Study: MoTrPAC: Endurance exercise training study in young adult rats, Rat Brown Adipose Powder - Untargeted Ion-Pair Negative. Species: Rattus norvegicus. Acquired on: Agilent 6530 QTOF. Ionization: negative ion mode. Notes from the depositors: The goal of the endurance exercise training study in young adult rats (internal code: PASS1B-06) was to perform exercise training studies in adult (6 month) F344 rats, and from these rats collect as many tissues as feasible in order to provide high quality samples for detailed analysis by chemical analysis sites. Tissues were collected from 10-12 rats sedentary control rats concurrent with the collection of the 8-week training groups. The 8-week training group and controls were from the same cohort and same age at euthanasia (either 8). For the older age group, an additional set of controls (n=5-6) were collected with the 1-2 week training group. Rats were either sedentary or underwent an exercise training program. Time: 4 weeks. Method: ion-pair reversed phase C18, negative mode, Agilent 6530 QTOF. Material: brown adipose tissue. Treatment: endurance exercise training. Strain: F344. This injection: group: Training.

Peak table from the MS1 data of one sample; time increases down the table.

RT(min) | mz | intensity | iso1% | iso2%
9.91 | 1135.108 | 3.4e3 | 45 | -
9.91 | 885.969 | 2.5e3 | - | -
9.91 | 1089.130 | 2.2e3 | 43 | -
9.93 | 1106.014 | 9.6e3 | 26 | 15
9.93 | 1149.978 | 4.4e3 | - | -
9.93 | 594.062 | 4.0e3 | 29 | -
9.93 | 545.974 | 3.1e3 | - | -
9.93 | 1169.102 | 2.6e3 | 44 | -
9.93 | 772.041 | 2.5e3 | - | -
9.93 | 78.960 | 2.2e3 | - | -
9.94 | 809.983 | 6.2e3 | 30 | -
9.94 | 1169.094 | 3.1e3 | 37 | -
9.94 | 612.012 | 3.0e3 | 31 | -
9.94 | 905.963 | 3.0e3 | - | -
9.94 | 441.042 | 3.0e3 | - | -
9.94 | 796.031 | 2.5e3 | - | -
9.94 | 934.056 | 2.5e3 | 40 | -
9.96 | 897.016 | 1.0e4 | 36 | 11
9.96 | 532.982 | 8.4e3 | 19 | 7
9.96 | 1021.090 | 7.5e3 | 33 | -
9.96 | 657.058 | 5.1e3 | 24 | -
9.96 | 530.008 | 3.9e3 | 20 | -
9.96 | 773.084 | 2.9e3 | 37 | -
9.96 | 891.004 | 2.6e3 | 38 | -
9.96 | 525.949 | 2.5e3 | - | -
9.98 | 780.034 | 4.2e3 | 47 | -
9.98 | 918.999 | 3.0e3 | 25 | -
9.98 | 526.966 | 2.7e3 | 38 | -
9.98 | 980.932 | 2.3e3 | 66 | -
9.98 | 1038.174 | 2.2e3 | 39 | -
9.99 | 376.118 | 4.4e3 | - | -
9.99 | 353.004 | 3.8e3 | - | -
9.99 | 673.969 | 2.6e3 | 34 | 51
9.99 | 553.902 | 2.5e3 | - | -
10.01 | 609.130 | 9.2e3 | 26 | -
10.01 | 640.031 | 8.2e3 | - | -
10.01 | 662.013 | 3.9e3 | - | -
10.03 | 298.070 | 7.8e3 | - | -
10.03 | 405.029 | 6.0e3 | 15 | -
10.03 | 405.073 | 4.7e3 | 26 | -
10.03 | 275.997 | 3.9e3 | - | -
10.03 | 435.960 | 2.8e3 | - | -
10.03 | 188.035 | 2.4e3 | - | -
10.04 | 876.165 | 4.1e3 | - | -
10.04 | 297.980 | 2.4e3 | - | -
10.06 | 1111.167 | 8.6e3 | 46 | 23
10.06 | 604.106 | 4.4e3 | - | -
10.06 | 790.037 | 4.3e3 | 31 | 52
10.06 | 1133.150 | 4.1e3 | 43 | 24
10.06 | 1002.151 | 3.8e3 | 35 | 22
10.06 | 787.039 | 3.6e3 | - | -
10.06 | 1024.135 | 2.6e3 | 27 | -
10.06 | 784.046 | 2.5e3 | - | -
10.06 | 898.149 | 2.5e3 | 37 | -
10.06 | 910.104 | 2.4e3 | 86 | 57
10.08 | 706.121 | 1.2e4 | 26 | 14
10.08 | 389.078 | 4.9e3 | 14 | -
10.08 | 246.018 | 3.2e3 | - | -
10.08 | 852.121 | 3.0e3 | - | -
10.08 | 760.125 | 2.5e3 | 29 | -
10.08 | 763.098 | 2.2e3 | - | -
10.09 | 791.099 | 3.9e3 | 39 | -
10.09 | 769.116 | 3.3e3 | 24 | 23
10.09 | 700.109 | 2.4e3 | - | -
10.09 | 876.075 | 2.2e3 | - | -
10.11 | 493.107 | 1.1e4 | 19 | 10
10.11 | 960.178 | 4.5e3 | 32 | -
10.13 | 605.135 | 6.1e3 | 38 | -
10.13 | 457.604 | 6.0e3 | 51 | -
10.13 | 720.144 | 2.6e3 | 35 | -
10.14 | 371.105 | 2.5e3 | - | -
10.14 | 617.243 | 2.4e3 | 51 | -
10.14 | 668.149 | 2.4e3 | 30 | -
10.14 | 803.839 | 2.3e3 | 33 | -
10.14 | 443.125 | 2.3e3 | 25 | -
10.16 | 871.230 | 4.5e3 | 38 | -
10.16 | 700.174 | 3.2e3 | - | -
10.16 | 219.978 | 2.2e3 | - | -
10.19 | 964.229 | 4.7e3 | 35 | 14
10.19 | 644.147 | 4.4e3 | 37 | -
10.21 | 540.075 | 3.5e3 | 28 | -
10.21 | 217.004 | 2.9e3 | - | -
10.21 | 484.078 | 2.5e3 | - | -
10.23 | 124.984 | 5.7e3 | - | -
10.23 | 467.182 | 3.4e3 | 26 | -
10.26 | 143.991 | 2.2e3 | - | -
10.28 | 427.025 | 7.2e3 | 23 | -
10.28 | 326.193 | 4.3e3 | 20 | -
10.28 | 726.172 | 4.0e3 | 27 | 22
10.28 | 853.051 | 3.4e3 | - | -
10.28 | 875.031 | 2.5e3 | - | -
10.29 | 448.004 | 7.4e3 | - | -
10.29 | 422.088 | 6.7e3 | 23 | -
10.29 | 702.936 | 2.3e3 | - | -
10.31 | 617.959 | 3.7e3 | 23 | -
10.31 | 130.944 | 2.6e3 | - | -
10.33 | 225.927 | 3.5e3 | - | -
10.33 | 443.252 | 2.2e3 | 28 | -
10.34 | 141.017 | 3.1e3 | - | -
10.38 | 711.109 | 3.7e3 | 41 | -
